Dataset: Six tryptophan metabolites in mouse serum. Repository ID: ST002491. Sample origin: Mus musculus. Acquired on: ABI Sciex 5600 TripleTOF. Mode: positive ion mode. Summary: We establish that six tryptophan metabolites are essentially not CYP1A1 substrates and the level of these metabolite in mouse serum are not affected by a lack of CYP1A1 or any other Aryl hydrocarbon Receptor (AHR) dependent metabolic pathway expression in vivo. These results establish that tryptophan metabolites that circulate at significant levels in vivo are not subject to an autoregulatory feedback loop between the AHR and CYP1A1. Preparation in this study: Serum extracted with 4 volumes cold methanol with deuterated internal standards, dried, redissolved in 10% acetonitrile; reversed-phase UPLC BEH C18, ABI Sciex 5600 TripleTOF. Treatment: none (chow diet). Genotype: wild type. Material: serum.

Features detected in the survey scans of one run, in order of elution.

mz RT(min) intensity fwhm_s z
900.538 7.12 3.9e2 21 -
694.420 7.12 3.6e2 13 -
854.495 7.12 3.2e2 13 -
650.735 7.12 3.1e2 16 -
846.494 7.12 3.1e2 31 -
957.543 7.12 2.7e2 23 -
866.462 7.12 2.7e2 16 -
636.062 7.12 2.6e2 16 -
257.138 7.12 2.2e2 21 -
865.008 7.17 1.2e3 23 2
628.397 7.17 7.3e2 23 -
525.329 7.17 4.9e2 16 -
688.097 7.17 4.0e2 10 -
301.119 7.17 3.9e2 16 -
391.230 7.21 2.4e3 21 -
936.553 7.21 4.6e2 23 -
705.415 7.30 1.7e3 21 2
920.543 7.30 1.5e3 13 2
816.480 7.30 1.4e3 28 2
650.383 7.30 9.6e2 21 -
599.375 7.30 8.7e2 10 -
880.517 7.30 7.7e2 21 -
627.897 7.30 7.3e2 28 -
603.373 7.30 6.5e2 8 -
724.783 7.30 6.3e2 13 -
729.782 7.30 5.8e2 16 -
640.735 7.30 4.1e2 13 -
997.575 7.30 3.9e2 28 -
687.427 7.30 3.2e2 21 -
976.580 7.34 2.2e3 10 1
284.057 7.34 1.9e3 16 -
977.079 7.34 1.3e3 10 -
760.949 7.34 1.2e3 28 2
872.016 7.34 1.0e3 23 2
683.428 7.34 1.0e3 16 -
766.803 7.34 9.9e2 16 -
636.398 7.34 8.7e2 18 3
804.493 7.34 6.8e2 31 -
992.079 7.34 6.7e2 13 2
991.082 7.34 6.4e2 23 -
767.471 7.34 5.2e2 10 -
942.550 7.34 5.1e2 28 -
630.886 7.34 5.0e2 13 -
599.705 7.34 4.6e2 18 3
659.405 7.34 3.7e2 13 -
823.981 7.34 3.0e2 18 -
157.085 7.38 2.8e3 13 -
509.293 7.38 2.1e3 10 -
804.163 7.38 9.5e2 13 -
673.420 7.38 8.0e2 13 3
840.850 7.38 7.9e2 10 3
747.462 7.38 7.3e2 13 3
530.000 7.38 6.3e2 18 -
794.998 7.38 4.0e2 16 -
928.054 7.43 1.5e3 18 -
710.441 7.43 1.1e3 23 -
877.869 7.43 1.0e3 18 -
784.487 7.43 7.3e2 13 3
253.143 7.43 6.7e2 26 -
952.255 7.43 5.9e2 10 -
913.548 7.43 4.3e2 47 -
881.518 7.43 3.8e2 16 -
531.216 7.47 2.0e3 10 -
197.117 7.47 1.8e3 13 -
984.082 7.47 5.7e2 18 -
710.780 7.47 5.7e2 13 3
567.023 7.47 5.1e2 23 -
641.071 7.47 4.7e2 23 3
718.434 7.47 4.7e2 16 -
299.146 7.51 2.5e3 21 -
983.085 7.51 1.1e3 28 2
678.090 7.51 1.0e3 26 -
714.439 7.51 9.5e2 21 -
858.534 7.51 8.9e2 23 3
797.992 7.51 8.0e2 16 2
259.154 7.51 8.0e2 21 -
929.572 7.51 7.5e2 16 -
604.044 7.51 7.5e2 18 3
801.984 7.51 6.0e2 21 -
825.256 7.51 5.7e2 21 -
822.510 7.51 5.3e2 23 -
927.549 7.56 1.7e3 26 2
788.486 7.56 1.3e3 18 -
742.454 7.56 1.2e3 10 -
825.755 7.56 1.1e3 10 -
715.113 7.56 1.1e3 16 3
821.512 7.56 1.0e3 18 3
812.499 7.56 8.7e2 18 -
936.047 7.56 8.4e2 36 -
877.538 7.56 8.1e2 31 -
413.272 7.56 8.1e2 13 -
678.764 7.56 7.9e2 16 -
742.208 7.56 7.9e2 10 -
751.800 7.56 7.5e2 18 3
130.966 7.56 7.3e2 57 -
770.471 7.56 7.2e2 10 -
755.723 7.56 6.7e2 21 -
896.560 7.56 6.4e2 16 -
766.475 7.56 6.3e2 16 -
283.049 7.56 4.0e2 18 -
790.488 7.56 3.4e2 34 -
139.111 7.60 1.6e3 16 -
872.532 7.60 1.1e3 16 -
866.538 7.60 9.3e2 23 -
932.577 7.60 7.7e2 41 -
975.585 7.60 7.7e2 49 -
738.457 7.60 7.6e2 13 -
905.564 7.60 7.6e2 52 -
880.527 7.60 7.5e2 16 -
789.162 7.60 6.3e2 18 3
850.538 7.60 6.1e2 18 -
727.708 7.60 6.0e2 18 -
826.186 7.60 5.6e2 18 -
730.957 7.60 4.5e2 28 -
785.989 7.60 3.9e2 18 -
553.319 7.64 1.4e3 10 -
825.509 7.64 1.1e3 18 2
881.542 7.64 9.6e2 10 -
917.544 7.64 6.8e2 13 -
900.228 7.64 6.7e2 16 -
991.592 7.64 5.8e2 26 -
797.748 7.64 5.8e2 21 2
759.469 7.64 5.6e2 28 -
853.025 7.64 4.9e2 16 -
991.222 7.69 2.3e3 16 -
853.525 7.69 9.6e2 21 -
877.294 7.69 6.9e2 16 -
793.992 7.69 6.8e2 16 -
908.811 7.69 6.5e2 18 2
905.061 7.69 2.9e2 47 -
936.576 7.73 9.8e2 21 1
992.607 7.73 8.2e2 31 -
936.829 7.73 6.8e2 18 -
755.473 7.73 6.1e2 21 -
678.425 7.73 5.6e2 31 -
856.030 7.73 2.9e2 18 2
964.594 7.77 1.1e3 13 -
996.598 7.77 9.2e2 28 -
361.219 7.77 8.4e2 16 -
909.558 7.77 7.6e2 13 1
869.791 7.77 7.2e2 21 -
783.240 7.77 7.1e2 21 -
783.487 7.77 6.8e2 18 -
988.361 7.77 6.3e2 10 -
904.555 7.77 6.1e2 28 -
885.526 7.77 5.9e2 23 -
826.856 7.77 5.9e2 16 -
933.575 7.77 5.6e2 10 -
904.811 7.77 5.6e2 18 -
908.555 7.77 5.6e2 39 -
703.193 7.77 5.1e2 16 2
981.585 7.77 5.0e2 21 1
786.238 7.77 4.9e2 16 -
921.571 7.77 4.8e2 52 2
703.440 7.77 4.5e2 16 -
793.489 7.77 4.2e2 21 -
960.844 7.77 4.1e2 28 -
907.554 7.77 3.9e2 28 -
882.537 7.77 3.8e2 16 -
796.487 7.77 3.6e2 21 -
883.147 7.77 3.6e2 13 -
479.282 7.81 2.0e3 16 1
922.563 7.81 8.2e2 18 -
866.787 7.81 8.1e2 13 -
786.488 7.81 7.5e2 21 1
838.517 7.81 7.3e2 18 2
838.773 7.81 7.0e2 16 2
900.557 7.81 7.0e2 26 1
894.053 7.81 6.7e2 16 2
960.592 7.81 6.7e2 34 2
811.008 7.81 6.6e2 16 -
842.024 7.81 6.1e2 23 -
731.208 7.81 5.9e2 21 -
969.597 7.81 5.6e2 44 -
860.529 7.81 5.4e2 16 -
731.456 7.81 5.3e2 18 -
939.329 7.81 5.1e2 16 -
852.525 7.81 4.8e2 26 -
883.548 7.81 4.6e2 23 -
995.867 7.81 4.0e2 21 -
866.291 7.81 4.0e2 13 -
885.542 7.81 4.0e2 26 -
841.768 7.81 3.9e2 23 -
876.543 7.81 3.8e2 36 -
814.762 7.86 6.1e2 21 -
894.308 7.86 5.8e2 16 2
953.091 7.86 5.6e2 23 2
882.743 7.86 4.7e2 21 -
867.043 7.86 4.1e2 13 -
961.585 7.86 3.2e2 18 -
869.288 7.86 2.8e2 21 -
887.299 7.86 2.8e2 26 -
907.766 7.86 2.7e2 21 -
814.507 7.90 8.4e2 26 -
922.322 7.90 8.4e2 21 -
842.278 7.90 7.2e2 18 2
959.583 7.90 6.6e2 31 -
759.228 7.90 6.4e2 18 -
987.607 7.90 6.1e2 57 2
904.957 7.90 5.8e2 18 -
951.576 7.90 5.7e2 31 1
963.587 7.90 5.1e2 28 2
942.574 7.90 5.0e2 18 -
758.974 7.90 4.9e2 23 -
967.592 7.90 4.9e2 49 2
927.368 7.90 4.9e2 18 -
886.538 7.90 4.5e2 21 -
960.235 7.90 4.5e2 10 -
782.479 7.90 4.4e2 21 -
957.582 7.90 4.4e2 36 -
993.813 7.90 4.4e2 18 -
955.583 7.90 4.3e2 26 -
831.515 7.90 3.4e2 26 -
911.327 7.90 3.1e2 18 -
818.004 7.90 2.8e2 18 -
840.515 7.90 2.7e2 18 -
949.586 7.94 8.8e2 34 2
897.559 7.94 8.5e2 23 1
977.601 7.94 8.2e2 18 2
897.809 7.94 7.9e2 21 2
994.013 7.94 7.7e2 16 -
925.322 7.94 7.7e2 21 2
971.801 7.94 7.3e2 16 -
842.528 7.94 6.6e2 23 -
997.592 7.94 6.5e2 26 -
950.344 7.94 6.4e2 16 -
946.585 7.94 6.3e2 16 -
893.555 7.94 6.0e2 10 -
949.795 7.94 5.4e2 16 -
869.536 7.94 5.4e2 21 2
848.521 7.94 4.9e2 16 -
787.247 7.94 4.8e2 13 -
999.613 7.94 4.2e2 31 -
828.509 7.94 4.2e2 21 -
926.970 7.94 4.0e2 13 -
976.593 7.94 4.0e2 16 -
902.159 7.94 3.8e2 16 -
988.215 7.94 3.8e2 31 -
949.184 7.94 3.7e2 18 -
954.795 7.94 3.7e2 18 -
928.820 7.94 3.6e2 10 -
979.586 7.94 3.5e2 16 -
893.352 7.94 3.2e2 16 -
862.730 7.94 3.1e2 18 -
945.071 7.94 2.7e2 23 -
966.191 7.94 2.7e2 28 -
925.574 7.99 9.5e2 21 2
971.601 7.99 9.2e2 21 1
974.604 7.99 7.9e2 26 -
968.594 7.99 6.3e2 28 -
994.608 7.99 6.1e2 18 -
971.999 7.99 6.1e2 16 -
994.213 7.99 5.8e2 26 -
896.558 7.99 5.5e2 26 -
986.604 7.99 5.3e2 16 -
982.209 7.99 5.2e2 18 -
931.568 7.99 5.2e2 31 -
915.965 7.99 4.7e2 16 -
926.566 7.99 4.4e2 41 -
980.604 7.99 4.0e2 52 2
946.183 7.99 3.5e2 16 -
946.379 7.99 3.3e2 13 -
951.987 7.99 3.3e2 16 -
834.519 7.99 3.2e2 18 -
871.142 7.99 3.2e2 16 -
976.997 7.99 2.2e2 13 -
953.344 8.03 7.4e2 18 2
915.560 8.03 5.9e2 28 -
870.293 8.03 5.5e2 23 2
938.181 8.03 5.3e2 10 -
851.525 8.03 4.7e2 28 -
980.862 8.03 4.7e2 21 2
993.604 8.03 4.6e2 52 -
991.611 8.03 4.6e2 39 -
960.399 8.03 4.3e2 10 -
954.577 8.03 3.9e2 23 -
942.586 8.03 3.8e2 13 -
990.007 8.03 2.8e2 16 -
785.290 8.03 2.6e2 13 -
965.797 8.03 2.5e2 16 -
523.309 8.07 1.3e3 16 -
405.247 8.07 1.1e3 18 -
416.996 8.07 9.7e2 21 -
323.059 8.07 8.4e2 18 -
918.570 8.07 7.1e2 21 -
948.572 8.07 6.3e2 23 -
896.160 8.07 6.2e2 18 -
940.582 8.07 6.0e2 41 -
918.372 8.07 6.0e2 18 -
937.981 8.07 5.9e2 13 -
996.406 8.07 5.6e2 13 -
920.562 8.07 5.4e2 21 -
984.608 8.07 5.4e2 18 -
959.992 8.07 5.0e2 16 -
964.594 8.07 4.8e2 21 -
874.545 8.07 4.6e2 18 -
915.768 8.07 4.5e2 18 -
896.359 8.07 4.4e2 26 -
873.546 8.07 4.3e2 18 -
873.745 8.07 4.0e2 18 -
940.384 8.07 4.0e2 21 -
944.577 8.07 3.4e2 36 -
966.595 8.07 3.2e2 26 -
987.407 8.07 3.2e2 16 -
852.134 8.07 2.9e2 13 -
862.530 8.07 2.2e2 21 -
227.128 8.12 1.1e3 16 -
982.410 8.12 5.8e2 21 -
874.148 8.12 3.3e2 16 -
829.717 8.12 3.3e2 26 -
851.934 8.12 3.0e2 21 -
977.105 8.12 2.7e2 26 -
998.811 8.12 2.3e2 18 -
311.146 8.16 1.5e3 10 -
962.592 8.16 4.6e2 31 -
962.800 8.16 3.9e2 18 -
960.194 8.16 3.5e2 10 -
943.576 8.16 2.9e2 52 -
327.178 8.20 1.3e3 8 -
962.999 8.20 6.1e2 21 -
985.214 8.20 5.8e2 18 -
940.788 8.20 5.1e2 21 -
918.768 8.20 4.2e2 26 -
985.002 8.20 4.0e2 18 -
996.428 8.20 3.3e2 13 -
932.081 8.20 2.7e2 18 -
914.567 8.20 2.0e2 21 -
896.963 8.20 2.0e2 13 -
243.101 8.20 1.8e2 16 -
367.023 8.25 1.0e3 23 -
985.614 8.25 8.5e2 13 -
985.416 8.25 6.9e2 21 -
963.399 8.25 5.4e2 23 -
976.605 8.25 5.4e2 34 -
966.002 8.25 4.5e2 18 -
969.264 8.25 4.2e2 10 -
979.606 8.25 4.1e2 13 -
987.951 8.25 3.8e2 16 -
978.814 8.25 3.7e2 21 -
941.187 8.25 3.5e2 10 -
947.778 8.25 3.3e2 18 -
943.391 8.25 3.1e2 13 -
948.590 8.25 3.1e2 16 2
988.279 8.25 3.1e2 18 -
910.559 8.25 2.9e2 16 -
858.530 8.25 2.8e2 44 -
924.575 8.25 2.7e2 21 -
876.884 8.25 2.1e2 10 -
567.336 8.29 8.5e2 16 -
281.136 8.29 7.3e2 10 -
996.947 8.29 4.9e2 10 -
112.955 8.29 4.7e2 52 -
995.614 8.29 4.7e2 36 -
934.571 8.29 4.3e2 34 -
982.105 8.29 3.3e2 21 -
999.016 8.29 3.0e2 34 -
945.989 8.29 2.8e2 41 -
950.919 8.29 2.2e2 18 -
96.960 8.29 2.2e2 26 -
942.780 8.29 2.1e2 23 -
122.963 8.29 1.5e2 16 -
83.997 8.33 1.6e2 18 -
197.114 8.38 1.6e3 5 -
449.272 8.38 1.0e3 18 -
955.090 8.38 3.2e2 21 -
124.965 8.38 1.5e2 21 -
935.580 8.42 4.7e2 16 -
969.776 8.42 3.4e2 21 -
992.800 8.42 2.3e2 21 -
986.111 8.42 2.3e2 13 -
342.097 8.51 4.3e2 13 -
285.108 8.55 2.7e3 18 -
273.902 8.55 2.4e3 13 -
225.110 8.55 2.3e3 8 -
274.995 8.55 2.0e3 13 -
228.423 8.55 2.0e3 16 -
233.541 8.55 1.7e3 8 -
552.219 8.55 1.5e3 13 -
327.177 8.55 1.2e3 18 -
298.072 8.55 7.0e2 13 -
264.181 8.55 6.0e2 16 -
611.362 8.55 5.5e2 13 -
544.219 8.59 2.5e3 13 1
493.301 8.59 2.1e3 18 1
268.288 8.59 1.5e3 13 -
318.653 8.59 1.4e3 16 -
344.103 8.59 1.3e3 13 -
153.091 8.59 1.2e3 18 -
932.242 8.59 6.8e2 21 -
957.602 8.63 6.0e2 23 -
301.071 8.68 2.2e3 18 -
193.122 8.68 3.5e2 31 -
341.093 8.72 2.4e3 21 -
303.075 8.72 1.7e3 16 -
997.622 8.72 4.2e2 16 -
158.961 8.76 1.0e3 119 -
302.074 8.76 7.6e2 18 -
295.152 8.81 2.1e3 10 -
537.323 8.81 1.3e3 18 1
970.911 8.81 2.5e2 26 -
